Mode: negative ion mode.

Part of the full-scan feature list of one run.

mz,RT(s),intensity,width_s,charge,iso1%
248.937,279,2.1e1,11,-,-
1097.318,280,1.7e1,9,-,-
660.091,280,1.7e1,9,-,-
246.855,284,1.0e1,9,-,-
143.898,285,2.0e1,9,-,-
297.112,286,1.5e1,4,-,-
843.134,286,1.4e1,6,-,-
148.897,286,1.1e1,10,-,-
146.896,288,2.4e1,19,-,-
193.049,288,2.3e1,8,-,-
144.895,289,2.3e1,5,-,-
246.938,290,1.6e1,14,-,-
240.861,292,1.1e1,13,-,-
178.843,293,2.1e1,22,-,-
675.015,293,1.8e1,9,-,-
200.891,293,1.0e1,10,-,-
705.961,294,1.9e1,7,-,-
546.120,297,1.7e1,9,-,-
270.863,297,9.1e0,8,-,-
301.792,298,1.4e1,8,-,-
144.890,299,2.2e1,7,-,-
894.237,299,1.8e1,6,-,-
1015.102,299,1.4e1,7,-,-
1005.182,300,8.1e0,8,-,-
137.011,301,1.4e1,4,-,-
176.845,301,1.0e1,16,-,-
247.941,301,8.1e0,6,-,-
250.938,302,1.8e1,21,-,-
493.102,302,1.4e1,9,-,-
1054.356,302,1.2e1,8,-,-
341.103,302,1.2e1,9,-,-
307.780,302,1.1e1,8,-,-
103.918,303,6.1e0,7,-,-
246.936,304,1.6e1,10,-,-
661.063,304,1.4e1,6,-,-
1056.360,307,1.2e1,13,-,-
503.159,308,2.0e1,6,-,-
601.053,308,1.2e1,9,-,-
605.142,308,1.0e1,8,-,-
297.791,309,4.1e0,5,-,-
246.930,313,2.0e1,5,-,-
176.843,313,1.5e1,9,-,-
921.298,315,1.9e1,7,-,-
244.859,316,8.9e0,9,-,-
521.170,317,1.4e1,8,-,-
142.894,318,1.5e1,22,-,-
306.786,318,1.1e1,6,-,-
247.937,318,9.1e0,18,-,-
250.942,319,2.0e1,14,-,-
493.104,319,1.5e1,7,-,-
190.883,319,9.1e0,5,-,-
240.864,320,1.5e1,12,-,-
676.017,321,9.1e0,8,-,-
503.156,322,2.1e1,6,-,-
137.004,323,1.1e1,14,-,-
100.930,323,8.1e0,8,-,-
838.111,325,1.2e1,5,-,-
684.228,325,1.0e1,10,-,-
305.790,325,8.1e0,9,-,-
870.099,326,2.3e1,4,-,-
246.935,326,1.4e1,6,-,-
789.220,326,1.1e1,8,-,-
686.209,328,1.8e1,5,-,-
493.113,331,2.2e1,13,-,-
178.843,331,1.7e1,22,-,-
302.783,331,1.4e1,16,-,-
143.899,332,1.7e1,28,-,-
999.317,333,1.2e1,8,-,-
1247.416,334,1.3e1,7,-,-
190.888,334,8.9e0,11,-,-
117.928,334,6.1e0,9,-,-
146.930,335,1.3e1,5,-,-
753.306,335,1.3e1,6,-,-
246.933,336,1.5e1,7,-,-
246.859,336,1.2e1,8,-,-
389.124,338,2.3e1,7,-,-
833.134,338,1.6e1,7,-,-
137.008,338,1.5e1,19,-,-
1008.229,339,1.3e1,8,-,-
220.827,339,1.0e1,6,-,-
101.968,339,5.7e0,14,-,-
115.920,340,1.8e1,39,-,-
145.897,340,1.2e1,19,-,-
304.785,342,1.7e1,17,-,-
749.279,343,1.7e1,7,-,-
555.226,343,1.6e1,8,-,-
851.189,343,1.1e1,5,-,-
308.785,343,9.7e0,10,-,-
307.787,344,1.6e1,6,-,-
140.900,346,1.4e1,15,-,-
260.817,347,1.1e1,7,-,-
250.940,349,2.4e1,15,-,-
870.255,350,7.1e0,9,-,-
248.937,351,2.1e1,35,-,-
997.302,351,2.1e1,6,-,-
1207.397,351,1.9e1,5,-,-
142.891,351,1.5e1,21,-,-
808.262,351,1.5e1,7,-,-
148.899,351,1.2e1,23,-,-
200.893,351,6.1e0,8,-,-
